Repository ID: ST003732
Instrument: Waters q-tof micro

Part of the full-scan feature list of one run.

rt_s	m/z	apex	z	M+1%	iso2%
419	809.489	3.3e3	-	-	-
419	1006.806	2.9e3	-	-	-
419	950.758	5.4e3	1	65	-
419	1000.766	1.5e3	1	83	-
419	810.504	1.4e3	-	-	-
419	788.676	5.1e3	-	-	-
419	793.629	3.1e3	-	-	-
420	809.604	4.5e3	-	-	-
420	1080.838	2.5e3	1	87	37
420	829.700	1.5e3	-	-	-
420	367.336	2.6e3	1	25	-
420	964.695	2.4e3	-	-	-
420	922.726	6.0e3	1	66	-
420	158.964	1.4e3	-	-	-
420	722.506	1.8e3	-	-	-
420	675.589	1.4e3	-	-	-
421	896.709	7.3e3	1	73	-
421	805.706	2.3e3	-	-	-
421	990.713	1.6e3	-	-	-
421	1026.783	2.8e3	1	62	-
421	186.222	1.5e3	-	-	-
422	719.553	1.8e3	-	-	-
422	722.516	1.7e3	-	-	-
422	1052.801	2.3e3	-	-	-
422	907.834	1.5e3	-	-	-
423	792.704	4.6e3	-	-	-
423	787.608	3.4e3	1	49	-
423	637.668	1.6e3	-	-	-
423	848.693	2.3e3	1	69	-
423	694.719	1.6e3	-	-	-
423	636.665	3.1e3	-	-	-
423	906.855	2.6e3	1	63	-
423	769.631	1.1e4	1	57	15
423	805.702	4.9e3	1	53	19
423	753.667	1.4e3	-	-	-
424	978.779	2.7e3	-	-	-
424	600.569	2.2e3	1	30	-
424	779.686	6.8e3	1	57	-
424	578.587	3.4e3	1	30	-
424	793.710	2.4e3	1	44	-
424	741.673	2.2e3	-	-	-
424	712.646	1.1e4	1	53	-
424	766.688	1.1e4	1	36	-
424	733.573	5.8e3	1	47	21
424	790.691	4.9e3	1	80	-
424	717.600	4.8e3	-	-	-
424	811.619	3.9e3	1	55	-
424	968.811	2.4e3	-	-	-
424	666.678	1.9e3	-	-	-
425	1056.836	8.2e3	1	75	31
426	967.818	3.7e3	-	-	-
426	812.618	2.0e3	-	-	-
426	877.712	1.7e3	-	-	-
426	858.693	6.6e3	1	48	14
426	833.717	1.7e3	-	-	-
427	891.737	2.5e3	-	-	-
427	878.732	3.9e3	-	-	-
427	915.756	3.5e3	-	-	-
427	708.508	2.3e3	-	-	-
427	921.740	1.8e3	-	-	-
427	833.680	5.1e3	1	85	28
427	879.746	2.6e3	-	-	-
427	916.779	1.7e3	-	-	-
427	167.070	1.5e3	-	-	-
427	914.755	6.7e3	1	60	25
427	940.773	6.7e3	1	81	-
428	966.787	1.9e3	-	-	-
428	881.737	2.9e3	-	-	-
428	952.772	2.1e3	1	60	30
428	1080.838	1.6e3	-	-	-
428	660.665	9.5e3	1	55	-
428	1028.803	6.4e3	1	71	-
428	700.659	9.9e3	1	52	13
428	736.731	3.2e3	1	60	16
428	886.683	2.2e3	1	57	63
428	678.675	6.5e3	1	55	15
428	716.632	4.6e3	1	49	23
428	887.660	2.5e3	1	55	-
428	837.633	1.9e3	1	71	-
428	812.625	1.9e3	-	-	-
429	941.768	2.5e3	-	-	-
429	884.757	1.6e3	-	-	-
429	894.769	1.5e3	-	-	-
429	902.663	1.6e3	-	-	-
429	795.645	2.8e3	-	-	-
429	863.687	1.9e3	-	-	-
429	1018.806	1.7e3	-	-	-
429	992.800	2.1e3	-	-	-
429	840.710	3.2e3	1	55	52
429	861.640	2.5e3	1	59	-
429	867.722	1.9e3	-	-	-
429	1018.823	1.8e3	1	64	-
430	915.768	2.6e3	-	-	-
430	796.649	2.0e3	-	-	-
430	887.651	1.8e3	-	-	-
430	831.709	1.5e3	-	-	-
430	887.687	2.6e3	-	-	-
430	845.655	1.8e3	1	74	-
430	449.271	1.6e3	-	-	-
430	994.332	4.2e3	1	95	92
430	722.507	1.9e3	-	-	-
431	888.745	5.2e3	-	-	-
431	883.742	1.5e3	-	-	-
431	631.471	1.5e3	-	-	-
431	871.687	1.6e3	-	-	-
431	760.584	1.9e3	-	-	-
431	979.804	1.6e3	-	-	-
431	1002.783	1.5e3	1	71	-
431	886.763	3.2e3	1	74	-
431	821.661	2.1e3	-	-	-
432	548.475	2.0e3	-	-	-
432	722.515	1.5e3	-	-	-
432	857.735	1.5e3	-	-	-
432	664.454	2.3e3	-	-	-
432	821.672	1.7e3	-	-	-
432	893.750	1.6e3	-	-	-
432	843.717	2.2e3	-	-	-
432	978.790	2.1e3	1	65	-
432	884.730	1.7e3	-	-	-
432	936.788	2.6e3	-	-	-
432	858.735	1.5e3	1	32	-
432	547.473	5.1e3	-	-	-
432	331.192	2.3e3	-	-	-
432	847.682	2.3e3	-	-	-
432	937.776	1.7e3	1	39	-
432	667.614	1.4e3	-	-	-
433	575.504	6.7e3	-	-	-
433	752.673	3.4e3	-	-	-
433	892.738	2.6e3	-	-	-
433	645.484	2.2e3	-	-	-
433	843.727	2.1e3	-	-	-
433	399.253	2.1e3	-	-	-
433	919.758	1.9e3	-	-	-
433	259.243	1.8e3	-	-	-
433	949.725	1.5e3	-	-	-
433	123.117	1.4e3	-	-	-
433	918.738	1.4e3	-	-	-
433	237.113	4.1e3	-	-	-
433	177.164	2.6e3	-	-	-
433	781.613	2.2e3	1	71	-
433	109.101	2.1e3	-	-	-
433	713.548	2.1e3	1	56	-
433	535.379	2.0e3	1	34	27
433	467.315	1.9e3	1	36	-
433	845.680	1.8e3	-	-	-
433	509.363	1.7e3	-	-	-
433	191.181	1.7e3	-	-	-
433	818.706	1.7e3	-	-	-
433	577.426	1.5e3	1	44	-
433	790.561	3.1e3	1	56	-
433	936.776	2.5e3	-	-	-
433	263.128	2.4e3	-	-	-
433	603.442	2.2e3	-	-	-
433	573.491	2.1e3	1	60	-
433	671.502	2.0e3	-	-	-
433	1030.822	4.6e3	1	82	-
433	163.149	2.5e3	-	-	-
433	866.695	2.4e3	-	-	-
433	217.195	2.3e3	-	-	-
433	783.647	1.7e3	-	-	-
433	846.691	1.7e3	-	-	-
433	327.304	1.6e3	1	27	-
433	251.128	1.6e3	-	-	-
433	245.227	1.5e3	-	-	-
433	231.210	1.4e3	-	-	-
434	816.709	6.1e3	1	69	-
434	713.555	2.3e3	1	52	-
434	757.633	2.1e3	1	44	-
434	135.117	2.0e3	-	-	-
434	754.692	1.5e3	-	-	-
434	925.763	1.5e3	-	-	-
434	726.662	5.3e3	1	52	14
434	576.508	2.7e3	1	31	-
434	821.664	2.6e3	1	61	-
434	860.747	2.6e3	1	50	-
434	601.516	1.9e3	1	42	-
434	752.679	4.9e3	1	49	-
434	731.616	2.4e3	1	43	-
434	573.484	2.0e3	-	-	-
434	257.224	1.7e3	-	-	-
434	780.704	1.5e3	-	-	-
434	203.180	2.5e3	-	-	-
434	161.133	2.5e3	-	-	-
434	175.149	2.2e3	-	-	-
434	945.772	1.8e3	-	-	-
435	149.133	2.4e3	-	-	-
435	285.258	1.6e3	-	-	-
435	147.118	1.5e3	-	-	-
435	1156.006	6.6e3	1	98	40
435	149.024	5.2e3	-	-	-
435	778.689	3.0e3	1	49	-
435	257.228	2.3e3	-	-	-
435	584.541	2.2e3	-	-	-
435	994.780	2.0e3	1	88	-
435	1152.056	1.5e3	-	-	-
435	159.117	1.4e3	-	-	-
436	1004.806	1.2e4	1	78	-
436	680.693	6.3e3	1	47	-
436	1056.837	4.4e3	1	56	-
436	968.773	2.3e3	-	-	-
436	804.706	1.5e3	1	76	-
436	702.674	3.4e3	1	47	-
436	601.522	1.9e3	-	-	-
436	724.712	1.4e3	-	-	-
437	950.755	7.0e3	1	46	18
437	842.724	6.3e3	1	63	-
437	976.769	5.5e3	1	62	-
437	890.753	2.4e3	1	77	46
437	909.764	2.2e3	1	46	-
437	894.620	1.3e4	1	70	70
437	847.681	4.0e3	-	-	-
437	869.741	3.6e3	-	-	-
437	944.773	2.8e3	-	-	-
438	951.756	3.6e3	-	-	-
438	1002.783	2.3e3	-	-	-
438	983.822	2.1e3	1	17	42
438	896.763	2.1e3	-	-	-
438	844.733	2.0e3	-	-	-
438	919.765	1.4e3	-	-	-
438	874.715	1.7e3	-	-	-
438	883.747	2.0e3	-	-	-
438	848.682	2.0e3	1	36	-
438	1028.804	1.9e3	1	85	-
439	816.707	5.3e3	-	-	-
439	978.792	3.5e3	-	-	-
439	750.697	1.9e3	1	52	-
439	991.719	1.6e3	-	-	-
439	978.784	3.7e3	1	65	-
439	226.951	2.2e3	-	-	-
439	863.649	2.2e3	1	70	-
439	755.653	1.7e3	-	-	-
439	821.662	3.1e3	1	74	-
439	837.633	2.5e3	1	82	-
439	729.636	2.4e3	1	53	-
439	724.681	2.4e3	-	-	-
439	1035.845	1.4e3	-	-	-
439	837.642	3.0e3	1	68	-
439	1058.850	1.1e4	1	62	22
439	856.717	1.7e3	-	-	-
439	885.684	1.4e3	-	-	-
440	837.525	2.7e3	1	56	-
440	547.473	1.5e3	-	-	-
440	941.692	1.5e3	1	53	-
440	870.743	1.5e3	-	-	-
440	915.685	3.0e3	-	-	-
440	889.671	2.8e3	-	-	-
440	745.610	1.8e3	-	-	-
440	924.737	4.1e3	-	-	-
440	1003.788	1.5e3	-	-	-
440	951.743	1.9e3	1	64	-
440	1030.816	1.6e3	-	-	-
440	991.709	1.5e3	-	-	-
440	760.581	1.5e3	-	-	-
441	873.695	2.8e3	-	-	-
441	916.686	2.2e3	-	-	-
441	721.507	3.2e3	-	-	-
441	1018.738	2.4e3	1	57	-
441	935.779	1.8e3	1	67	60
442	934.874	2.1e3	1	44	21
442	975.748	1.8e3	-	-	-
442	996.800	4.4e3	1	71	-
442	1017.736	2.8e3	-	-	-
442	815.638	2.4e3	1	36	-
442	956.788	1.9e3	-	-	-
442	833.727	7.9e3	1	55	14
442	981.801	3.3e3	-	-	-
442	703.623	1.8e3	-	-	-
442	961.803	1.7e3	1	56	-
442	1001.756	2.2e3	1	83	-
442	797.662	1.1e4	1	56	24
442	721.500	2.3e3	-	-	-
442	874.695	1.6e3	1	55	-
443	998.811	2.8e3	-	-	-
443	1011.805	1.7e3	-	-	-
443	862.708	1.6e3	-	-	-
443	813.636	1.1e4	1	56	-
443	991.715	4.2e3	-	-	-
443	834.746	2.9e3	-	-	-
443	1011.816	2.2e3	-	-	-
443	975.738	4.6e3	1	68	-
443	839.646	3.0e3	-	-	-
443	821.739	2.5e3	-	-	-
443	946.785	2.5e3	-	-	-
443	1084.863	4.0e3	1	69	32
443	846.741	2.4e3	-	-	-
443	807.717	9.4e3	1	62	22
443	970.788	8.6e3	1	76	-
443	993.718	2.1e3	1	45	-
444	773.653	3.2e3	1	27	-
444	949.724	2.9e3	1	83	-
444	900.706	1.7e3	-	-	-
444	950.713	1.4e3	-	-	-
444	745.630	7.8e3	1	56	15
444	781.703	3.7e3	1	55	-
444	796.732	1.5e3	-	-	-
444	761.604	7.4e3	1	49	20
444	965.697	3.3e3	1	68	-
444	1068.348	2.7e3	-	-	-
444	985.792	1.5e3	1	73	-
444	631.463	1.5e3	-	-	-
444	944.771	6.4e3	1	74	-
444	1069.352	3.0e3	1	107	58
444	369.351	2.0e3	1	41	-
444	961.814	1.4e3	-	-	-
445	859.749	3.3e3	1	75	-
445	823.679	5.8e3	1	51	-
445	839.652	4.8e3	1	67	28
445	746.630	3.0e3	-	-	-
445	1018.819	1.7e3	-	-	-
445	818.723	1.2e4	1	72	-
445	970.836	3.8e3	-	-	-
445	954.777	1.6e3	-	-	-
446	995.833	2.7e3	1	44	-
446	847.744	2.5e3	-	-	-
446	886.729	2.0e3	-	-	-
446	898.763	2.0e3	-	-	-
446	991.797	1.8e3	-	-	-
446	994.817	3.5e3	-	-	-
446	912.770	2.8e3	-	-	-
446	964.774	1.9e3	-	-	-
446	1056.836	7.4e3	1	74	-
446	970.801	3.8e3	-	-	-
446	875.729	1.9e3	-	-	-
447	788.615	2.6e3	1	35	-
447	1020.831	2.6e3	1	54	-
447	615.497	1.8e3	-	-	-
447	1032.838	3.8e3	-	-	-
447	885.759	3.3e3	-	-	-
447	866.672	2.5e3	-	-	-
447	631.470	2.5e3	1	45	-
447	856.736	1.6e3	1	65	-
448	962.801	4.3e3	-	-	-
448	873.763	2.0e3	-	-	-
448	941.700	7.6e3	1	58	-
448	845.742	7.6e3	-	-	-
448	865.668	4.3e3	-	-	-
448	603.532	3.3e3	-	-	-
448	949.796	3.1e3	-	-	-
448	549.486	2.6e3	-	-	-
448	873.775	1.5e3	-	-	-
448	926.732	4.7e3	-	-	-
448	962.826	2.2e3	-	-	-
448	940.808	2.0e3	1	61	-
448	902.732	1.9e3	-	-	-
448	882.754	1.4e3	-	-	-
448	601.519	6.7e3	1	41	-
448	935.781	6.5e3	1	63	-
448	915.686	8.0e3	1	72	-
449	899.711	7.8e3	1	63	-
449	917.696	5.6e3	-	-	-
449	577.512	3.2e3	-	-	-
449	908.771	2.0e3	-	-	-
449	909.768	3.7e3	1	59	-
449	889.671	3.6e3	1	65	-
449	873.693	3.1e3	-	-	-
449	602.524	2.8e3	-	-	-
449	890.667	2.2e3	-	-	-
449	573.495	1.6e3	-	-	-
449	937.793	3.9e3	-	-	-
449	999.817	3.1e3	-	-	-
449	902.748	2.0e3	-	-	-
449	1019.747	1.6e3	-	-	-
449	1001.829	1.6e3	-	-	-
449	868.740	8.1e3	1	70	-
449	911.780	4.3e3	1	68	31
449	1013.832	3.0e3	-	-	-
449	918.701	2.6e3	-	-	-
449	790.561	2.6e3	-	-	-
449	916.776	4.4e3	1	52	13
449	996.806	2.7e3	1	59	-
449	874.700	2.2e3	-	-	-
449	1014.821	1.7e3	-	-	-
450	972.802	1.2e4	1	74	-
450	961.800	5.5e3	-	-	-
450	914.794	5.2e3	1	63	-
450	993.731	4.8e3	-	-	-
450	975.817	2.8e3	-	-	-
450	938.797	2.3e3	1	56	-
450	1000.828	2.6e3	-	-	-
450	708.507	2.2e3	-	-	-
450	882.765	1.6e3	-	-	-
450	887.770	1.5e3	-	-	-
450	1025.836	1.5e3	-	-	-
450	908.790	1.5e3	-	-	-
450	977.752	3.7e3	1	75	-
450	925.727	7.5e3	-	-	-
450	974.810	5.4e3	1	44	19
450	949.823	1.8e3	-	-	-
451	967.716	6.9e3	1	66	31
451	891.683	5.6e3	1	59	23
451	987.813	5.3e3	1	66	30
451	977.760	4.6e3	1	62	-
451	722.507	2.0e3	-	-	-
451	994.736	3.5e3	-	-	-
451	886.768	2.8e3	-	-	-
451	951.743	7.7e3	1	73	28
451	1058.852	4.7e3	1	63	-
451	943.707	3.3e3	1	53	27
451	709.525	2.1e3	-	-	-
451	919.709	1.7e3	-	-	-
